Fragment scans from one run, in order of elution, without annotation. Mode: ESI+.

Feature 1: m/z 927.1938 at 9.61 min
```text
1) 87.0433:28
2) 99.0784:47
3) 115.0739:20
4) 117.0900:44
5) 157.1185:34
6) 175.1322:36
7) 233.1760:22
8) 389.2522:37
9) 447.2912:71
10) 505.3347:77
11) 563.3773:81
12) 564.3750:20
13) 621.4162:100
14) 622.4263:32
15) 679.4606:95
16) 680.4620:42
17) 737.4998:86
18) 738.5069:43
19) 795.5374:72
20) 796.5425:40
21) 853.5826:65
22) 854.5909:22
23) 911.6368:31
24) 912.6362:24
25) 920.6563:20
26) 923.0126:49
27) 924.0217:20
28) 927.1933:29
```

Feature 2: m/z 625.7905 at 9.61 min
```text
1) 81.0297:65
2) 99.0795:41
3) 101.0951:40
4) 117.0900:71
5) 157.1025:44
6) 175.1324:49
7) 186.1236:76
8) 215.1428:69
9) 233.1788:44
10) 244.1662:96
11) 247.8320:65
12) 267.1741:94
13) 273.1884:56
14) 286.8541:44
15) 305.8728:69
16) 306.2068:47
17) 331.2128:48
18) 363.9196:37
19) 389.2503:77
20) 409.2630:54
21) 438.2901:57
22) 447.2942:84
23) 467.3128:57
24) 467.8096:39
25) 505.3329:100
26) 563.3776:65
27) 621.4209:93
28) 622.4281:43
```

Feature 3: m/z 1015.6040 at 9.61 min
```text
1) 930.6324:4
2) 930.8807:2
3) 931.5577:5
4) 931.6466:94
5) 932.1527:100
6) 932.2925:2
7) 932.6496:67
8) 933.1481:24
9) 933.6578:9
10) 934.1594:3
11) 1011.1778:3
12) 1011.6763:5
13) 1011.7378:2
14) 1013.6644:2
15) 1015.5932:2
```

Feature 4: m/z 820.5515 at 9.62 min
```text
1) 81.0308:5
2) 99.0798:4
3) 117.0874:3
4) 157.1240:16
5) 175.1296:3
6) 215.1605:4
7) 233.1795:3
8) 235.1576:7
9) 302.2118:4
10) 337.1033:3
11) 365.1396:3
12) 375.2166:3
13) 715.9308:4
14) 762.5449:4
15) 764.1968:10
16) 764.5228:21
17) 764.8642:16
18) 765.2002:3
19) 797.5494:11
20) 798.0527:6
21) 816.0850:4
22) 816.5553:9
23) 817.0598:8
24) 817.5649:8
25) 817.6400:9
26) 818.0795:27
27) 818.5732:37
28) 820.5569:100
```

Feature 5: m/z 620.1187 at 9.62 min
```text
1) 81.0294:63
2) 99.0795:70
3) 117.0889:63
4) 157.1013:25
5) 175.1285:44
6) 186.1247:50
7) 215.1438:36
8) 233.1725:59
9) 247.8319:72
10) 248.1660:36
11) 267.1773:57
12) 273.1862:39
13) 286.8608:35
14) 302.2116:30
15) 306.2107:33
16) 331.2068:27
17) 380.2495:39
18) 389.2476:60
19) 409.2635:43
20) 438.2843:33
21) 447.2911:100
22) 448.2972:32
23) 467.3079:59
24) 467.8081:24
25) 496.3294:34
26) 505.3329:46
27) 545.3602:24
28) 563.3826:28
```

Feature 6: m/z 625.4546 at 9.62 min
```text
1) 81.0293:45
2) 99.0792:44
3) 101.0932:21
4) 117.0901:59
5) 157.1020:24
6) 175.1316:46
7) 186.1236:32
8) 215.1429:27
9) 244.1649:22
10) 247.8280:41
11) 248.1656:21
12) 267.1788:49
13) 305.8703:36
14) 331.2078:30
15) 380.2462:31
16) 389.2505:56
17) 409.2704:28
18) 429.2822:24
19) 438.2901:40
20) 438.7862:26
21) 447.2936:100
22) 467.3080:47
23) 505.3316:39
24) 506.3408:27
25) 525.3513:24
26) 563.3755:48
27) 621.4232:83
28) 622.4246:34
```

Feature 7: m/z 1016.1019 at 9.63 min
```text
1) 929.9019:2
2) 930.6383:6
3) 931.1133:5
4) 931.5110:3
5) 931.6446:100
6) 931.9398:3
7) 932.1494:98
8) 932.4647:2
9) 932.5750:6
10) 932.6505:69
11) 933.1506:27
12) 933.6590:6
13) 1012.6504:2
14) 1013.1769:3
```

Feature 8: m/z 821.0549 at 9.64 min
```text
1) 87.0422:5
2) 99.0789:13
3) 115.0703:6
4) 117.0884:7
5) 157.1204:6
6) 175.1324:4
7) 233.1770:5
8) 235.1655:10
9) 264.1811:5
10) 293.2020:7
11) 322.2263:4
12) 337.1004:8
13) 351.2472:6
14) 486.8295:5
15) 487.3201:5
16) 489.3932:5
17) 764.1848:19
18) 764.5244:15
19) 765.1968:10
20) 765.5291:5
21) 797.5609:7
22) 798.0468:14
23) 817.5981:5
24) 817.6354:11
25) 818.0753:37
26) 818.5760:50
27) 819.0837:23
28) 821.0623:100
```

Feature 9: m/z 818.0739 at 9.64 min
```text
1) 99.0810:28
2) 157.1226:20
3) 229.1557:12
4) 311.1780:14
5) 341.2654:11
6) 343.2121:12
7) 647.3940:12
8) 652.4802:11
9) 669.8693:11
10) 764.1861:31
11) 764.5323:44
12) 764.8646:16
13) 765.2006:14
14) 768.5969:12
15) 769.0255:13
16) 776.5458:13
17) 792.0302:13
18) 797.5524:13
19) 798.0512:22
20) 799.0479:13
21) 814.3169:12
22) 814.5349:64
23) 814.6613:14
24) 815.0336:80
25) 815.5593:100
26) 816.0608:90
27) 816.5718:64
28) 818.0762:42
```

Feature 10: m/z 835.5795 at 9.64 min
```text
1) 81.0299:9
2) 87.0440:8
3) 115.0733:6
4) 117.0888:7
5) 157.1182:5
6) 172.0720:6
7) 175.1294:5
8) 186.1266:5
9) 215.1482:4
10) 233.1758:4
11) 280.1552:4
12) 337.1070:5
13) 338.1054:4
14) 353.2242:4
15) 445.2733:4
16) 629.0931:5
17) 663.4418:5
18) 777.6188:4
19) 777.6990:7
20) 782.8605:9
21) 783.1680:5
22) 783.5386:5
23) 783.8617:5
24) 832.6818:5
25) 833.1086:14
26) 833.5961:22
27) 833.6450:12
28) 835.5753:100
```

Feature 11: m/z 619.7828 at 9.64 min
```text
1) 81.0292:30
2) 117.0896:100
3) 157.1187:37
4) 175.1323:49
5) 186.1243:45
6) 215.1462:45
7) 233.1732:36
8) 244.1637:25
9) 247.8285:86
10) 248.1664:32
11) 267.1758:49
12) 273.1869:41
13) 302.2064:25
14) 331.2079:34
15) 351.2244:34
16) 380.2485:29
17) 389.2488:57
18) 409.2637:30
19) 409.7630:32
20) 438.2872:51
21) 447.2922:48
22) 448.2961:28
23) 467.3098:26
24) 467.8091:28
25) 496.3289:37
26) 505.3378:40
27) 554.3743:25
28) 563.3743:42
```

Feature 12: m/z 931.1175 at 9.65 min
```text
1) 87.0428:8
2) 99.0795:8
3) 101.0943:6
4) 115.0728:4
5) 117.0895:7
6) 175.1308:6
7) 331.2146:5
8) 389.2505:6
9) 447.2937:15
10) 505.3332:15
11) 506.3351:4
12) 563.3798:12
13) 621.4188:14
14) 622.4211:5
15) 679.4570:17
16) 680.4626:8
17) 737.4987:12
18) 738.5046:6
19) 795.5441:11
20) 853.5826:10
21) 854.5884:6
22) 911.6268:8
23) 927.1958:8
24) 927.6896:6
25) 928.1459:16
26) 928.6486:15
27) 929.1683:100
28) 931.1248:55
```

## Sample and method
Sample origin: Homo sapiens
Acquired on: maXis
Material: feces
Study: Danone fermentation study
